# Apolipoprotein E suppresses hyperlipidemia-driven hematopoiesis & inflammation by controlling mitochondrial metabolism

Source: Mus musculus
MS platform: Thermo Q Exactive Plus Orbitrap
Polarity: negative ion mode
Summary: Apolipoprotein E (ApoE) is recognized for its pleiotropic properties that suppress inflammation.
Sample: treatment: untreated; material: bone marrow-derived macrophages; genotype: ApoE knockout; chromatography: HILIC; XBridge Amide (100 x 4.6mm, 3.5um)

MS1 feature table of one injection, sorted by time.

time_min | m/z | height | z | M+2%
10.08 | 304.9947 | 2.9e5 | - | -
10.08 | 141.0553 | 2.8e5 | - | -
10.08 | 387.3050 | 2.3e5 | - | -
10.08 | 70.4510 | 1.3e5 | - | -
10.08 | 103.0399 | 1.2e5 | - | -
10.11 | 723.0301 | 1.7e5 | - | -
10.11 | 305.0867 | 1.6e5 | - | -
10.11 | 701.0270 | 1.5e5 | - | -
10.13 | 304.9997 | 4.7e5 | - | -
10.13 | 785.5242 | 2.9e5 | - | -
10.13 | 88.5631 | 1.6e5 | - | -
10.16 | 144.0245 | 4.0e5 | - | -
10.16 | 223.1122 | 3.5e5 | - | -
10.19 | 390.1023 | 8.0e5 | - | -
10.19 | 674.5436 | 4.2e5 | - | -
10.19 | 554.1097 | 3.6e5 | - | -
10.19 | 155.0325 | 2.5e5 | - | -
10.19 | 636.1139 | 1.7e5 | - | -
10.22 | 472.1055 | 4.8e5 | - | -
10.22 | 220.0828 | 3.7e5 | - | -
10.22 | 232.9789 | 2.5e5 | - | -
10.24 | 222.9315 | 4.0e5 | - | -
10.24 | 304.8819 | 3.8e5 | - | -
10.24 | 386.8241 | 2.9e5 | - | -
10.24 | 468.9852 | 2.3e5 | - | -
10.24 | 580.0603 | 2.0e5 | - | -
10.24 | 881.0573 | 1.8e5 | - | -
10.24 | 217.0033 | 1.6e5 | - | -
10.24 | 87.0089 | 1.2e5 | - | -
10.27 | 74.0248 | 5.6e5 | - | -
10.27 | 387.0601 | 3.9e5 | - | -
10.27 | 648.0485 | 3.1e5 | - | -
10.27 | 241.0307 | 2.2e5 | - | -
10.27 | 727.0228 | 2.1e5 | - | -
10.27 | 867.5275 | 1.8e5 | - | -
10.27 | 386.7516 | 1.7e5 | - | -
10.27 | 246.0419 | 1.5e5 | - | -
10.30 | 320.0343 | 8.2e5 | - | -
10.30 | 484.0407 | 4.8e5 | - | -
10.30 | 238.0308 | 4.3e5 | - | -
